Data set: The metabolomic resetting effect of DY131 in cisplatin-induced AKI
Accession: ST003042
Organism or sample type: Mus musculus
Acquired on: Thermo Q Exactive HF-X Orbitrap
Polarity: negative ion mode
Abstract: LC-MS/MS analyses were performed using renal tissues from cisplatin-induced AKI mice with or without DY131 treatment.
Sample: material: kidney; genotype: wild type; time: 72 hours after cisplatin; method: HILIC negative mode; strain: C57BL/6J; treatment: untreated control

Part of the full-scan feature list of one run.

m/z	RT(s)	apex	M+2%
98.948	23	1.4e6	-
188.985	25	1.0e7	-
228.871	25	7.8e6	-
226.874	25	7.4e6	-
215.001	25	6.5e6	-
377.069	25	2.8e6	-
230.868	25	2.6e6	-
207.993	25	9.5e5	-
283.067	25	9.2e5	-
349.001	25	8.0e5	-
465.303	25	1.0e8	-
172.990	25	4.8e7	4
199.996	25	3.9e7	-
187.006	25	1.3e7	-
265.148	25	6.1e6	-
293.178	25	5.5e6	-
200.994	25	3.1e6	-
477.304	25	2.4e6	-
333.006	25	2.2e6	-
93.033	25	2.1e6	-
479.320	25	2.1e6	-
309.173	25	1.4e6	-
194.910	25	1.1e6	-
468.301	25	9.0e5	-
321.043	26	3.5e7	-
463.288	26	3.1e6	-
202.017	26	1.5e6	-
307.158	26	1.2e6	-
254.012	26	6.7e5	-
153.018	26	5.9e5	-
247.028	26	5.7e5	-
351.054	26	4.4e5	-
239.996	26	3.8e5	-
339.199	27	2.1e7	-
233.012	27	2.5e6	-
188.001	27	2.3e6	-
126.904	27	1.8e6	-
253.017	27	1.2e6	-
212.001	28	1.0e8	5
311.168	28	3.3e7	-
325.183	28	3.2e7	-
135.970	28	2.4e6	-
303.052	28	1.1e6	-
249.007	28	7.0e5	-
481.298	28	6.4e5	-
302.056	28	3.0e5	-
119.975	29	1.0e7	-
297.152	29	9.4e6	-
217.017	29	2.9e6	-
227.996	29	1.0e6	-
79.956	29	5.7e5	-
218.996	29	4.6e5	-
251.095	30	4.4e6	-
112.985	30	1.2e6	-
165.040	30	7.6e5	-
203.001	30	6.4e5	-
116.906	31	8.1e7	96
120.900	31	2.7e7	-
160.896	31	5.5e6	-
162.893	31	5.0e6	-
122.897	31	3.0e6	-
244.028	31	1.6e6	-
164.890	31	1.5e6	-
279.995	31	8.2e5	-
337.038	31	6.6e5	-
114.935	31	5.9e5	-
109.051	31	2.8e5	-
699.518	32	7.5e5	-
92.927	32	6.5e5	-
651.518	32	3.9e5	-
723.520	32	3.9e5	-
192.980	32	3.8e5	-
675.521	32	3.8e5	-
703.553	32	3.5e5	-
725.535	32	3.4e5	-
677.533	32	3.2e5	-
763.509	32	2.7e5	-
141.016	34	8.8e5	-
223.028	34	5.7e5	-
158.060	35	3.8e6	-
203.996	35	5.6e5	-
285.221	35	3.7e5	-
153.980	36	1.1e7	-
222.914	36	3.8e6	-
227.996	36	3.8e6	-
220.917	36	3.8e6	-
80.964	36	7.6e5	-
155.976	36	5.8e5	-
96.959	36	2.7e5	-
865.501	37	3.1e7	-
110.975	37	1.6e7	-
817.499	37	8.5e6	-
819.516	37	7.8e6	-
386.237	37	2.2e6	-
362.236	37	1.7e6	-
144.044	37	9.3e5	-
148.972	37	3.8e5	-
747.520	37	4.8e7	11
773.531	37	9.0e6	-
745.500	37	8.1e6	-
776.496	37	7.4e6	-
769.500	37	5.2e6	-
771.515	37	4.7e6	-
793.500	37	4.6e6	-
721.502	37	3.3e6	-
249.007	37	2.0e6	-
199.169	37	9.4e5	-
358.240	37	6.5e5	-
198.888	37	3.5e5	-
720.489	37	3.4e5	-
136.942	37	2.6e5	-
255.232	38	1.4e8	-
281.248	38	1.0e8	-
279.232	38	9.5e7	-
303.232	38	4.9e7	-
327.232	38	4.8e7	-
283.264	38	4.7e7	-
253.217	38	2.1e7	-
305.248	38	7.6e6	-
329.248	38	7.4e6	-
301.217	38	6.1e6	-
227.201	38	5.8e6	-
277.217	38	5.5e6	-
309.280	38	3.8e6	-
307.264	38	3.1e6	-
331.263	38	2.4e6	-
311.295	38	7.6e5	-
293.176	38	4.9e5	-
171.138	38	3.9e5	-
254.981	39	2.7e7	-
850.595	39	3.3e6	-
175.024	39	1.1e6	-
892.608	39	6.1e5	-
790.538	39	6.0e5	-
204.981	39	5.4e5	-
159.029	39	3.1e5	-
864.574	40	5.1e6	-
840.577	40	2.0e6	23
762.507	40	1.0e6	-
788.521	40	8.7e5	-
765.528	40	6.5e5	-
869.610	40	5.0e5	-
867.590	40	4.7e5	-
876.611	40	3.6e5	-
101.023	44	3.6e5	-
328.236	45	3.8e6	-
263.023	45	1.7e6	-
483.116	45	3.7e5	-
397.258	45	3.5e5	-
207.050	45	2.8e5	-
277.216	45	3.0e6	-
817.500	45	6.7e5	-
269.248	45	5.9e5	-
819.517	45	5.7e5	-
255.232	46	7.2e7	1
253.217	46	1.1e7	-
251.201	46	9.8e5	-
351.220	46	4.3e5	-
373.259	46	3.7e5	-
227.201	47	6.3e6	-
135.944	47	3.0e6	-
95.951	47	2.0e6	-
112.954	47	1.9e6	-
241.216	47	8.9e5	-
771.515	47	3.8e5	-
102.018	47	2.5e5	-
776.496	48	2.5e6	-
778.511	48	1.2e6	-
225.185	48	1.0e6	-
223.170	48	5.7e5	-
233.939	48	4.9e5	-
112.050	48	2.5e5	-
199.169	49	2.1e6	-
197.154	49	6.3e5	-
152.985	49	2.9e5	-
177.039	50	3.4e6	-
148.039	50	7.3e5	-
175.017	50	5.5e5	-
127.998	50	4.6e5	-
116.927	50	4.1e5	-
146.024	50	2.7e5	-
129.055	51	8.2e5	-
171.138	51	7.2e5	-
157.122	54	1.6e6	-
205.034	55	2.1e6	-
114.018	55	3.6e5	-
265.056	55	3.3e5	-
106.040	56	9.7e5	-
143.107	57	1.3e6	-
158.201	57	4.4e5	-
167.001	57	3.7e5	-
358.241	59	3.3e5	-
80.916	60	1.5e7	-
78.918	60	1.2e7	-
129.055	60	1.9e6	-
793.500	60	1.0e6	27
816.577	60	7.6e5	-
483.115	60	4.8e5	-
818.591	60	4.2e5	-
783.517	60	3.9e5	-
797.533	60	3.5e5	-
293.175	60	3.4e5	-
241.072	61	5.9e6	-
121.039	61	3.6e6	-
738.508	61	1.1e6	22
771.514	61	5.8e5	-
181.061	61	5.8e5	-
763.509	61	4.4e5	-
244.137	61	4.3e5	-
222.080	61	3.0e5	-
747.520	62	8.9e6	12
773.531	62	2.1e6	25
745.500	62	1.5e6	-
140.985	62	1.0e6	-
309.170	62	3.0e5	-
145.013	63	7.2e5	-
876.609	63	2.9e5	21
242.049	64	1.2e6	-
210.007	64	1.1e6	6
342.247	64	4.9e5	-
209.066	65	5.5e5	-
850.594	65	1.8e6	15
721.502	65	3.8e5	-
892.608	65	3.7e5	28
221.081	65	2.8e5	-
114.935	66	4.4e5	-
243.044	66	3.7e5	-
122.975	69	1.4e7	-
220.917	69	5.2e5	-
222.914	69	4.7e5	-
207.050	69	4.0e5	-
208.064	71	3.7e5	-
867.592	72	2.5e5	-
115.075	73	9.7e5	-
244.046	74	1.2e6	-
117.018	74	1.1e6	-
109.039	74	9.0e5	-
189.003	74	4.9e5	-
147.029	75	3.7e5	-
151.050	76	3.2e5	-
287.007	76	3.1e5	-
368.991	79	6.4e6	90
372.985	79	1.8e6	10
101.060	79	3.2e5	-
308.970	79	3.0e5	-
310.967	80	2.6e5	-
420.998	82	6.2e5	-
196.010	82	2.9e5	-
111.019	83	8.2e7	-
422.994	83	6.4e5	-
88.003	83	4.8e5	-
916.583	83	4.1e5	33
346.944	83	2.9e5	-
163.017	87	4.4e5	-
142.014	89	6.6e5	-
194.049	89	5.1e5	-
101.060	89	4.2e5	-
852.602	89	2.5e5	-
134.046	92	3.1e6	-
248.078	92	4.4e5	-
356.103	92	4.2e5	-
308.099	92	2.7e5	-
241.082	95	1.8e6	-
301.103	95	5.3e5	-
407.064	95	2.6e5	-
171.102	96	6.4e5	-
206.012	97	8.9e5	-
770.514	97	5.8e5	-
283.264	97	2.8e5	-
281.248	97	2.6e5	-
766.539	98	2.7e6	11
764.523	98	2.4e6	-
135.970	98	2.0e6	-
762.507	98	1.9e6	-
738.508	98	1.8e6	19
129.018	98	1.6e6	-
788.521	98	1.6e6	-
746.512	98	1.5e6	-
772.528	98	1.4e6	-
722.512	98	1.3e6	12
790.539	98	8.6e5	-
142.997	98	7.3e5	-
173.008	98	7.0e5	-
748.525	98	6.2e5	-
101.023	98	5.6e5	-
85.028	98	5.2e5	-
774.543	98	5.2e5	-
555.273	98	4.5e5	-
233.029	98	4.1e5	-
175.983	98	3.8e5	-
786.508	98	3.0e5	-
736.493	98	2.7e5	-
113.023	99	2.8e6	-
87.007	99	1.8e6	-
131.034	99	9.1e5	-
177.039	99	8.1e5	-
149.044	99	4.0e5	-
237.061	99	3.8e5	-
750.541	99	3.3e5	-
151.060	101	7.0e5	-
244.137	101	2.4e5	-
103.003	102	1.2e6	-
75.007	102	3.6e5	-
157.086	103	8.2e5	-
257.175	106	3.6e5	-
287.088	111	3.5e5	-
227.067	112	1.3e6	-
116.927	118	3.1e5	-
242.175	118	2.7e5	-
205.028	120	3.0e6	5
121.028	123	1.5e6	-
94.980	124	1.7e6	-
239.016	124	7.7e5	11
164.020	125	2.7e5	-
208.028	129	4.2e5	-
97.003	131	2.7e5	-
140.009	131	8.1e5	-
844.608	131	3.4e5	-
183.015	131	2.6e5	-
112.014	132	2.5e5	-
137.985	134	6.7e6	-
188.019	136	4.5e5	-
87.007	137	2.2e7	-
816.577	141	1.3e6	-
818.591	141	8.2e5	-
131.070	141	6.4e5	-
190.035	141	5.6e5	-
177.039	143	7.2e5	-
102.018	143	4.8e5	-
99.007	144	8.1e5	-
117.018	147	6.8e5	-
792.577	148	8.3e5	15
159.029	152	4.3e5	-
301.092	152	3.1e5	-
361.113	152	2.7e5	-
300.039	154	1.2e6	-
141.016	154	8.5e5	-
197.031	155	6.3e6	-
165.004	155	2.8e5	-
185.021	155	2.6e5	-
189.052	155	2.5e5	-
149.044	156	3.1e6	-
209.066	157	2.1e6	-
131.034	157	8.0e5	-
89.023	158	1.4e6	-
124.990	159	4.1e7	5
94.980	159	1.5e6	-
79.956	159	5.1e5	-
106.980	159	3.9e5	-
874.595	161	8.0e5	-
555.273	161	1.7e6	-
137.939	161	4.1e5	-
772.528	162	5.0e6	-
848.582	162	2.8e5	-
770.514	163	1.9e6	-
876.609	163	1.1e6	24
750.541	163	7.9e5	-
824.582	163	2.9e5	-
892.608	164	1.3e6	23
890.590	164	5.9e5	-
746.512	165	5.0e6	29
888.577	165	4.3e5	-
850.594	166	5.0e6	17
722.512	166	3.6e6	12
117.055	166	3.3e6	-
868.605	166	1.4e6	15
509.289	166	4.9e5	-
864.572	167	9.0e6	25
788.521	168	3.6e6	-
790.539	168	1.9e6	-
766.539	169	7.2e6	14
764.523	169	6.3e6	-
840.577	169	3.9e6	-
786.508	169	6.9e5	-
838.559	169	3.5e5	-
822.565	169	3.5e5	-
507.271	170	6.1e5	-
762.507	170	5.8e6	-
842.589	170	2.0e6	-
844.608	170	1.7e6	25
760.492	170	7.4e5	-
738.508	171	6.7e6	17
736.493	171	1.0e6	-
816.577	172	6.4e6	-
818.591	172	3.6e6	13
742.538	173	7.3e5	-
982.579	173	3.3e5	92
790.559	174	7.6e5	-
135.049	174	3.6e5	-
1002.636	174	2.9e5	-
792.577	175	3.4e6	15
119.034	175	1.4e6	-
714.506	175	8.6e5	-
1000.621	175	3.9e5	-
361.125	175	3.2e5	-
716.520	175	2.9e5	-
243.062	176	9.9e7	1
303.083	176	8.0e6	-
110.024	176	7.1e6	-
111.019	176	6.2e6	-
